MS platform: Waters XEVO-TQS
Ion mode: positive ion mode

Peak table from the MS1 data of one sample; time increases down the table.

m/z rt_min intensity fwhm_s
239.605 5.20 3.0e6 8
115.626 5.20 2.3e6 6
184.533 5.21 5.3e6 35
125.296 5.21 4.0e6 45
143.804 5.21 3.7e6 118
166.666 5.21 3.7e6 52
185.046 5.21 3.5e6 36
97.310 5.21 2.7e6 9
159.366 5.21 2.7e6 9
177.041 5.21 2.5e6 12
260.800 5.23 5.4e6 22
124.720 5.23 4.1e6 24
261.505 5.23 3.9e6 15
165.642 5.23 3.9e6 84
97.182 5.23 3.5e6 55
183.060 5.23 3.2e6 14
87.447 5.23 3.2e6 12
60.740 5.23 2.3e6 8
111.463 5.25 5.0e6 72
198.686 5.25 4.0e6 34
161.159 5.25 3.6e6 59
124.336 5.25 3.2e6 19
143.548 5.25 2.5e6 10
111.527 5.25 2.5e6 7
172.686 5.25 2.3e6 8
183.573 5.26 5.6e6 46
260.672 5.26 5.0e6 19
96.733 5.26 3.3e6 9
124.592 5.26 3.2e6 25
55.552 5.26 2.2e6 5
260.608 5.28 4.6e6 21
185.110 5.28 3.9e6 18
170.957 5.28 3.7e6 10
55.681 5.28 2.7e6 23
120.877 5.28 2.7e6 8
181.780 5.28 2.4e6 8
184.725 5.28 2.4e6 10
112.808 5.28 2.2e6 4
156.420 5.28 2.1e6 5
199.070 5.30 4.9e6 144
112.296 5.30 3.9e6 29
149.055 5.30 2.9e6 19
183.509 5.30 2.9e6 23
185.302 5.30 2.8e6 17
115.818 5.30 2.8e6 11
121.582 5.30 2.8e6 11
111.655 5.30 2.8e6 7
126.129 5.30 2.6e6 8
160.775 5.30 2.5e6 8
160.583 5.30 2.5e6 9
113.064 5.31 2.9e6 6
166.538 5.31 2.4e6 15
60.420 5.31 2.3e6 7
198.814 5.33 3.7e6 120
184.853 5.33 2.8e6 21
148.991 5.33 2.7e6 14
165.898 5.35 5.1e6 93
98.270 5.35 4.0e6 93
60.932 5.35 2.5e6 6
124.656 5.36 4.7e6 30
73.805 5.36 4.7e6 58
143.996 5.36 4.3e6 60
165.578 5.36 3.7e6 52
125.360 5.36 3.5e6 20
182.740 5.36 3.5e6 6
84.693 5.36 3.2e6 95
176.849 5.36 3.1e6 27
183.060 5.36 2.9e6 6
125.873 5.36 2.7e6 7
180.435 5.38 4.8e6 148
185.174 5.38 3.4e6 33
176.721 5.38 3.2e6 16
184.661 5.38 3.1e6 24
182.228 5.38 3.0e6 13
142.331 5.38 2.9e6 18
182.100 5.38 2.5e6 15
116.523 5.38 2.5e6 8
122.414 5.38 2.2e6 10
121.326 5.38 2.1e6 8
165.962 5.40 4.9e6 49
144.124 5.40 4.2e6 49
165.770 5.40 3.7e6 41
56.257 5.40 3.7e6 30
143.612 5.40 3.5e6 31
123.631 5.40 3.2e6 13
55.616 5.40 3.1e6 33
111.719 5.40 3.0e6 8
203.873 5.40 2.9e6 9
170.893 5.40 2.4e6 10
184.597 5.41 5.0e6 30
143.676 5.41 4.2e6 49
55.809 5.41 3.4e6 13
123.567 5.41 2.9e6 4
157.381 5.41 2.1e6 6
199.390 5.41 1.9e6 7
140.602 5.43 3.6e6 38
184.917 5.43 3.5e6 9
111.847 5.43 3.1e6 11
144.381 5.43 3.0e6 18
182.804 5.43 2.2e6 10
182.036 5.45 3.0e6 12
161.351 5.45 2.6e6 11
140.666 5.46 4.4e6 29
181.523 5.46 4.0e6 16
55.681 5.46 3.4e6 8
97.246 5.46 3.4e6 6
171.277 5.46 3.3e6 24
149.120 5.46 3.0e6 7
115.882 5.46 2.7e6 20
96.669 5.46 2.4e6 15
60.996 5.46 2.1e6 7
182.164 5.48 4.1e6 6
166.090 5.48 3.8e6 9
181.972 5.48 3.2e6 33
160.711 5.48 3.0e6 18
184.981 5.48 2.8e6 57
113.192 5.50 3.0e6 8
141.627 5.50 2.8e6 6
144.573 5.51 3.9e6 46
198.622 5.51 3.6e6 13
144.252 5.51 3.5e6 45
182.868 5.53 2.7e6 8
118.444 5.53 2.7e6 7
97.950 5.55 4.5e6 116
204.065 5.55 4.0e6 46
283.981 5.55 2.5e6 5
120.749 5.55 2.4e6 12
126.129 5.55 2.4e6 6
300.629 5.56 4.8e6 8
166.026 5.56 4.2e6 209
165.706 5.56 4.1e6 86
112.040 5.56 3.6e6 63
176.977 5.56 3.5e6 41
284.301 5.56 3.1e6 5
124.272 5.56 3.1e6 6
85.205 5.56 2.9e6 10
121.198 5.56 2.9e6 8
98.526 5.56 2.7e6 19
283.916 5.56 2.5e6 10
148.927 5.56 2.2e6 19
112.104 5.58 3.5e6 44
282.572 5.58 3.4e6 6
84.629 5.58 3.3e6 12
124.720 5.58 3.1e6 9
300.693 5.58 3.1e6 7
166.346 5.58 3.0e6 35
284.109 5.58 2.6e6 4
99.295 5.58 2.4e6 8
304.663 5.60 5.5e6 13
283.724 5.60 4.8e6 5
199.710 5.60 4.6e6 42
304.599 5.60 3.6e6 5
144.701 5.60 3.5e6 59
158.597 5.60 3.4e6 38
284.173 5.60 3.4e6 5
177.233 5.60 3.2e6 17
284.365 5.60 3.2e6 7
283.788 5.60 2.9e6 9
238.836 5.60 2.4e6 5
305.496 5.61 5.6e6 12
299.669 5.61 4.7e6 14
204.321 5.61 4.5e6 44
167.179 5.61 3.7e6 72
96.989 5.61 3.4e6 7
199.518 5.61 3.2e6 32
184.917 5.61 3.1e6 8
96.797 5.61 3.0e6 24
182.100 5.61 2.7e6 7
160.647 5.61 2.5e6 15
199.454 5.61 2.5e6 19
144.445 5.63 4.2e6 19
278.666 5.63 4.2e6 107
203.809 5.63 4.0e6 29
144.188 5.63 4.0e6 77
305.560 5.63 3.5e6 8
84.821 5.63 3.4e6 56
96.925 5.63 3.2e6 125
156.420 5.63 3.1e6 18
115.818 5.63 2.9e6 13
141.627 5.63 2.9e6 19
203.680 5.63 2.9e6 14
239.285 5.63 2.7e6 9
203.937 5.65 4.6e6 12
204.385 5.65 4.6e6 34
144.316 5.65 4.4e6 28
142.651 5.65 4.3e6 29
159.238 5.65 3.5e6 105
144.637 5.65 3.1e6 39
166.730 5.66 4.7e6 77
204.129 5.66 4.5e6 36
122.350 5.66 4.1e6 35
165.834 5.66 4.1e6 52
161.095 5.66 3.1e6 7
126.001 5.66 2.6e6 20
204.257 5.68 4.3e6 40
144.060 5.68 3.6e6 48
204.449 5.68 3.4e6 43
126.065 5.68 2.8e6 13
166.602 5.68 2.7e6 37
176.656 5.68 2.0e6 10
204.193 5.70 5.2e6 25
176.849 5.70 4.0e6 9
140.474 5.70 3.4e6 11
96.733 5.70 2.4e6 9
143.932 5.71 4.1e6 141
198.878 5.71 3.9e6 116
177.233 5.71 3.3e6 5
173.583 5.71 2.9e6 10
141.755 5.71 2.4e6 5
203.873 5.73 3.8e6 33
199.326 5.73 3.2e6 18
55.681 5.73 3.0e6 13
126.193 5.73 2.8e6 13
124.208 5.75 4.9e6 150
120.813 5.75 3.9e6 29
203.745 5.75 3.6e6 13
144.509 5.75 3.6e6 19
166.666 5.75 3.0e6 31
84.885 5.75 2.7e6 13
183.188 5.75 2.7e6 11
74.318 5.75 2.6e6 8
173.647 5.75 2.4e6 9
123.951 5.76 4.1e6 68
120.941 5.76 3.8e6 8
123.695 5.76 3.7e6 105
112.104 5.76 3.6e6 13
117.547 5.76 3.6e6 46
150.528 5.76 3.0e6 8
204.513 5.76 2.5e6 13
188.440 5.78 5.3e6 34
166.923 5.78 4.6e6 123
198.686 5.78 3.1e6 10
120.749 5.78 2.8e6 8
111.911 5.78 2.8e6 10
182.932 5.78 2.6e6 20
160.775 5.78 2.5e6 7
113.256 5.78 2.4e6 7
185.046 5.78 2.3e6 8
204.001 5.80 4.6e6 42
188.504 5.80 4.3e6 30
187.607 5.80 3.9e6 24
183.316 5.80 3.3e6 14
85.013 5.80 3.3e6 27
188.632 5.80 2.9e6 9
84.949 5.80 2.7e6 10
189.208 5.80 2.2e6 9
143.868 5.81 4.2e6 60
55.616 5.81 3.0e6 20
97.118 5.81 3.0e6 23
126.129 5.81 2.8e6 15
116.074 5.81 2.8e6 11
115.754 5.81 2.4e6 14
98.719 5.83 3.8e6 32
111.719 5.83 3.6e6 11
199.582 5.85 2.8e6 8
182.100 5.85 2.8e6 9
148.799 5.86 3.0e6 9
181.908 5.86 2.4e6 18
177.553 5.88 3.3e6 7
161.287 5.88 3.1e6 15
181.523 5.88 3.0e6 36
97.694 5.90 3.9e6 33
97.758 5.90 3.6e6 66
96.989 5.90 3.3e6 9
84.693 5.90 2.7e6 7
349.293 5.92 5.5e6 6
345.515 5.92 5.2e6 5
345.131 5.92 5.2e6 5
345.259 5.92 5.1e6 5
344.875 5.92 4.8e6 9
326.626 5.92 4.8e6 7
345.387 5.92 4.7e6 5
345.195 5.92 4.6e6 6
167.243 5.92 4.1e6 130
165.642 5.92 3.8e6 69
121.262 5.92 3.6e6 4
348.717 5.92 3.4e6 4
185.174 5.92 2.9e6 8
348.845 5.93 5.5e6 4
344.811 5.93 5.1e6 6
344.939 5.93 4.8e6 8
345.323 5.93 4.4e6 5
349.485 5.93 4.2e6 6
348.781 5.93 3.9e6 5
98.270 5.93 3.3e6 18
144.445 5.93 3.1e6 5
144.381 5.93 3.0e6 23
143.612 5.93 2.7e6 9
85.077 5.93 2.6e6 6
345.067 5.95 4.4e6 4
166.794 5.95 4.1e6 77
143.228 5.95 3.4e6 56
84.757 5.95 2.7e6 18
85.269 5.97 3.3e6 9
177.041 5.97 2.8e6 24
124.272 5.98 3.8e6 40
98.655 5.98 3.8e6 36
183.060 5.98 3.0e6 41
60.868 5.98 2.9e6 8
164.425 6.00 3.4e6 26
121.582 6.00 3.3e6 25
199.326 6.00 3.0e6 7
167.307 6.00 2.9e6 9
182.868 6.00 2.9e6 23
177.361 6.00 2.5e6 8
115.946 6.02 4.8e6 89
140.474 6.02 4.1e6 43
140.986 6.02 3.2e6 17
115.818 6.02 3.1e6 13
117.419 6.02 3.0e6 22
121.198 6.02 2.6e6 9
182.356 6.02 2.0e6 6
182.292 6.03 3.2e6 8
166.346 6.03 2.9e6 13
166.859 6.05 4.2e6 166
142.139 6.05 3.4e6 33
111.976 6.05 3.4e6 13
123.631 6.05 3.1e6 28
161.031 6.07 4.3e6 16
204.193 6.07 3.8e6 14
120.685 6.07 3.6e6 17
199.262 6.07 3.6e6 35
184.469 6.07 3.6e6 13
170.893 6.07 3.4e6 4
161.223 6.07 3.4e6 28
56.321 6.07 2.4e6 7
166.154 6.08 4.7e6 215
182.036 6.08 3.9e6 17
170.829 6.08 2.7e6 8
148.991 6.08 2.6e6 5
174.031 6.08 2.0e6 8
177.553 6.10 4.5e6 14
99.231 6.10 3.9e6 35
141.755 6.10 3.1e6 12
121.262 6.10 2.8e6 8
144.124 6.10 2.8e6 8
144.252 6.10 2.7e6 7
141.691 6.10 2.7e6 5
171.085 6.10 2.5e6 21
179.090 6.10 2.2e6 14
144.509 6.12 3.8e6 6
141.819 6.12 2.8e6 20
182.164 6.13 3.1e6 26
73.741 6.13 3.0e6 11
227.374 6.13 3.0e6 8
112.168 6.13 2.7e6 6
56.193 6.15 4.3e6 107
182.804 6.15 3.4e6 25
198.750 6.15 3.2e6 51
125.937 6.15 2.7e6 6
129.523 6.17 4.5e6 15
178.514 6.17 3.4e6 25
200.351 6.17 3.2e6 11
199.582 6.17 3.0e6 27
73.998 6.17 2.9e6 22
197.789 6.17 2.8e6 12
122.350 6.17 2.7e6 19
183.124 6.17 2.5e6 20
166.602 6.17 2.4e6 12
178.962 6.17 2.3e6 6
115.882 6.18 2.9e6 36
199.390 6.18 2.7e6 18
74.254 6.18 2.6e6 13
87.383 6.20 3.8e6 13
142.651 6.20 3.4e6 14
98.975 6.20 3.3e6 8
183.252 6.20 3.0e6 18
124.528 6.20 3.0e6 15
177.169 6.20 2.9e6 15
184.533 6.20 2.4e6 9
393.089 6.22 5.7e6 5
393.217 6.22 5.6e6 6
393.025 6.22 5.6e6 4
370.743 6.22 5.6e6 6
371.575 6.22 5.2e6 8
393.409 6.22 4.4e6 5
125.424 6.22 3.9e6 23
96.925 6.22 3.5e6 13
143.868 6.22 3.2e6 21
140.538 6.22 3.1e6 12
116.010 6.22 2.8e6 5
85.141 6.22 2.6e6 16
141.178 6.22 2.5e6 23
143.612 6.22 2.4e6 7
125.360 6.23 5.3e6 30
370.679 6.23 4.2e6 5
393.281 6.23 4.1e6 6
182.228 6.23 3.7e6 24
143.420 6.23 3.5e6 10
197.981 6.23 3.1e6 8
124.720 6.25 5.5e6 26
123.759 6.25 5.1e6 12
122.286 6.25 4.6e6 43
124.592 6.25 4.5e6 31
126.001 6.25 3.9e6 18
97.630 6.25 3.5e6 28
111.847 6.25 3.1e6 46
121.198 6.25 3.0e6 7
126.321 6.25 2.9e6 6
140.666 6.25 2.8e6 17
